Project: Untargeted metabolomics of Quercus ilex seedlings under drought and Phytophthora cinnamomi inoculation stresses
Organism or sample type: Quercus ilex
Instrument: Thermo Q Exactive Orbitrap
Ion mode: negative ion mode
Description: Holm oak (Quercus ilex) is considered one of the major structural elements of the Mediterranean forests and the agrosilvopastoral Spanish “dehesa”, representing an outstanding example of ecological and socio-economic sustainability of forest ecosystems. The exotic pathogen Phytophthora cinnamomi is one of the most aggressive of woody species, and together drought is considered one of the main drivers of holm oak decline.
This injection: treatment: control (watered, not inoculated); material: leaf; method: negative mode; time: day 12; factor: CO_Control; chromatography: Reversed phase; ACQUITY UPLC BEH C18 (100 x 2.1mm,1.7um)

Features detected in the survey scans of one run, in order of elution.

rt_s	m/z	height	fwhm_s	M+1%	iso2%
209	928.1076	1.9e6	3	78	-
209	475.0335	1.3e6	4	44	-
209	536.0697	2.5e6	3	60	-
210	533.0698	2.0e6	3	23	-
210	503.0806	8.6e5	4	18	-
211	849.1285	1.3e6	3	44	11
211	610.0595	3.3e6	2	57	-
211	112.9817	2.0e6	14	-	-
211	327.0507	5.8e6	3	21	2
211	561.0649	4.3e6	3	25	5
211	732.0962	1.3e6	3	77	-
211	531.0751	1.2e6	3	23	-
212	509.0930	2.2e6	3	27	-
212	451.1244	4.4e6	2	26	5
212	633.0729	3.2e6	3	34	10
212	834.1099	1.8e6	3	85	-
212	316.0327	1.2e6	3	32	-
213	405.0823	1.4e6	6	23	-
213	662.5432	9.1e5	3	63	-
213	613.0531	6.8e6	3	68	-
213	601.0544	4.7e6	3	64	-
213	651.5211	2.1e6	3	63	-
213	659.0594	1.3e6	2	67	-
213	609.0519	8.6e5	3	53	-
214	662.0415	1.3e6	4	-	-
214	617.0681	2.7e6	2	69	-
215	881.1931	9.6e6	3	48	15
215	467.1193	2.1e6	2	23	-
215	433.0984	8.6e5	3	25	-
215	204.0300	1.4e6	4	12	-
216	584.1246	5.8e6	4	62	-
216	345.1187	8.0e5	4	20	-
216	754.0913	3.1e6	3	89	-
217	618.0556	9.2e5	2	51	-
217	100.9335	1.7e6	14	-	-
217	419.0981	1.4e6	4	22	-
217	691.1054	9.2e5	4	-	-
217	353.0875	8.0e5	4	-	-
217	113.9887	5.6e6	7	-	-
217	359.0980	9.4e5	5	18	-
218	366.0825	4.1e6	5	21	-
218	576.6286	2.0e6	3	-	-
218	279.1082	1.7e6	3	13	-
218	897.1880	1.1e6	8	47	-
219	577.1736	9.3e5	6	-	-
220	575.1189	3.6e6	10	-	-
220	599.1160	1.6e6	8	45	14
220	137.0242	2.3e6	4	-	-
220	425.0875	1.0e6	5	25	-
221	577.0974	2.1e6	4	-	-
221	125.0241	1.8e6	3	-	-
221	203.0560	1.8e6	3	10	-
221	113.9887	4.8e6	2	-	-
221	441.0823	1.8e6	4	20	6
222	745.1402	4.9e6	2	38	13
222	746.0937	4.9e6	3	89	-
222	433.0773	2.8e6	2	20	-
222	591.1140	2.3e6	7	-	-
222	479.0826	2.2e6	2	24	-
222	754.0910	1.9e6	2	69	-
222	514.0380	1.6e6	2	48	-
222	531.0538	8.7e5	3	25	-
222	463.0881	4.4e6	4	22	-
222	327.0506	2.7e6	4	19	-
222	509.0930	2.5e6	4	25	6
222	561.0649	1.9e6	4	21	-
222	315.0719	1.7e6	4	19	-
222	78.9589	1.6e6	4	-	-
222	437.1084	1.1e6	3	26	-
222	345.0611	9.8e5	4	19	-
222	881.1930	8.1e6	3	48	-
222	652.1325	1.7e6	2	70	-
222	585.1273	9.8e5	3	-	-
222	620.0721	8.7e5	2	60	-
222	729.1590	8.3e5	3	17	-
223	323.1343	1.5e6	3	15	-
223	151.0399	3.5e6	19	-	-
223	113.9887	4.7e6	2	-	-
223	617.0490	1.4e6	3	64	-
223	723.1560	8.8e5	4	-	-
224	169.0141	6.2e6	3	8	-
224	645.1220	2.8e6	10	33	11
224	731.1609	2.1e6	3	51	11
224	429.1036	1.2e6	3	20	-
224	116.9284	4.8e6	5	-	-
224	109.0293	1.8e6	5	-	-
224	112.9816	1.5e6	8	-	-
224	729.1461	1.2e6	2	41	-
225	613.1115	4.0e6	4	32	33
225	181.0505	1.4e6	3	-	-
225	691.1277	5.2e6	4	34	10
225	695.0705	1.4e6	4	45	12
226	91.0036	4.9e6	13	-	-
226	707.1604	9.2e5	4	43	-
226	576.1264	5.4e6	7	60	-
226	255.0508	1.2e6	3	11	-
226	892.1407	1.0e6	4	96	-
227	451.1243	2.8e6	3	29	4
227	863.2065	2.4e6	2	50	-
227	725.2082	1.9e6	5	37	11
